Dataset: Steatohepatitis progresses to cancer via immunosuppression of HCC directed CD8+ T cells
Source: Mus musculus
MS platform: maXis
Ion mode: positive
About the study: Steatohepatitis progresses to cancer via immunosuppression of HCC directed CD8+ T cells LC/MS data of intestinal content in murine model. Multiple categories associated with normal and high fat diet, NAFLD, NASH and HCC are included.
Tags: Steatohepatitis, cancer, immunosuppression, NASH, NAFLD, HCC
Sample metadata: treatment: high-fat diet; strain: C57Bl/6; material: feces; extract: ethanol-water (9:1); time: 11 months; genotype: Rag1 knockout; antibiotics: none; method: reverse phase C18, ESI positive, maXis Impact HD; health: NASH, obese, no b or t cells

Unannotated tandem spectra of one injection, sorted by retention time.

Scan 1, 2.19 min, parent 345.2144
86.096	73
88.041	22
110.072	22
116.070	36
120.083	31
173.132	31
183.150	28
185.097	39
200.138	66
201.129	45
203.082	25
209.090	24
214.120	46
215.140	44
227.176	21
228.138	72
229.122	31
229.154	45
325.201	22
326.175	54
343.200	37
345.209	100

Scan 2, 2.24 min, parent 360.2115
84.043	56
86.096	85
110.070	55
116.071	95
117.039	37
118.086	61
120.082	36
129.100	38
132.101	37
147.112	52
175.119	55
183.115	39
197.129	76
200.142	64
215.141	66
243.136	77
247.119	38
294.141	56
340.139	40
358.147	57
358.209	77
360.210	100

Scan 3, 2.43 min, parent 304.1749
86.095	28
110.072	35
116.070	36
120.082	100
121.087	20
129.102	35
130.087	39
143.115	26
144.083	29
146.057	26
146.116	26
147.116	51
157.137	37
159.093	58
171.114	38
172.115	18
185.128	31
187.109	34
188.071	36
205.101	25
275.162	19
287.143	56

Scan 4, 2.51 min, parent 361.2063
86.096	11
101.072	4
120.081	32
158.096	9
175.120	6
176.109	9
177.105	4
205.099	5
215.117	7
221.130	100
222.133	13
232.142	7
249.125	39
250.129	7
306.148	5
310.682	13
345.227	7
352.201	8
361.205	49

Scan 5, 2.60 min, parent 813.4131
130.086	4
201.124	5
202.089	4
203.094	4
204.088	4
213.126	4
219.113	3
246.122	4
247.109	17
264.139	12
274.122	6
275.108	4
292.131	10
294.181	12
393.254	8
403.169	6
404.144	4
421.174	17
520.248	6
795.398	7
796.395	10
813.414	100

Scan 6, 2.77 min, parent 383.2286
86.095	40
116.072	54
127.087	40
129.102	33
136.077	64
137.079	26
155.082	100
156.083	27
175.117	23
197.127	13
215.144	30
229.157	31
235.120	18
240.172	26
268.169	50
269.174	17
363.188	14
365.201	15
378.212	40
378.725	14
381.154	13
383.226	93

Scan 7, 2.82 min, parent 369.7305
86.096	9
110.071	8
116.071	8
118.085	16
120.080	6
122.070	4
129.105	4
167.092	4
173.128	8
178.062	4
195.088	6
201.123	13
207.115	4
231.173	5
296.137	20
297.190	12
297.696	4
311.191	10
360.728	7
367.215	4
368.210	7
369.731	100

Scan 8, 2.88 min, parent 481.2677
86.095	33
116.069	16
120.083	19
129.102	16
136.079	17
147.115	12
155.084	14
175.120	12
187.146	100
215.140	68
221.117	13
226.122	14
328.225	19
373.193	18
374.207	90
374.710	26
417.205	45
417.707	27
418.199	11
479.211	22
479.241	18
481.264	44

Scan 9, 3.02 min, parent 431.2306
86.097	16
110.071	19
116.072	32
120.083	42
136.075	18
141.104	32
159.093	18
169.099	55
171.080	10
171.113	17
183.153	16
202.089	10
211.149	18
213.166	9
231.172	9
245.136	10
263.141	15
316.164	30
346.185	9
429.257	17
429.299	14
431.236	100

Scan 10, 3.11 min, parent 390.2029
86.095	16
116.070	11
120.079	19
121.085	5
130.063	8
147.109	6
159.087	6
180.062	7
205.099	7
213.122	6
219.114	6
273.118	7
288.204	14
289.206	6
291.172	7
293.148	14
313.157	6
378.738	30
379.237	9
388.188	5
388.223	6
390.200	100

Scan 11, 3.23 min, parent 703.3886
116.069	2
120.081	2
136.078	2
197.105	3
197.133	3
205.098	2
213.134	3
221.133	2
231.119	2
241.134	2
249.130	2
254.132	2
280.143	2
288.139	2
298.152	2
307.151	2
488.267	2
528.324	2
658.378	2
659.364	2
675.395	4
703.389	100

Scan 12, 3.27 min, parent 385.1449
116.071	7
120.080	9
124.076	12
126.057	5
180.103	100
181.107	10
245.125	5
303.173	80
304.176	14
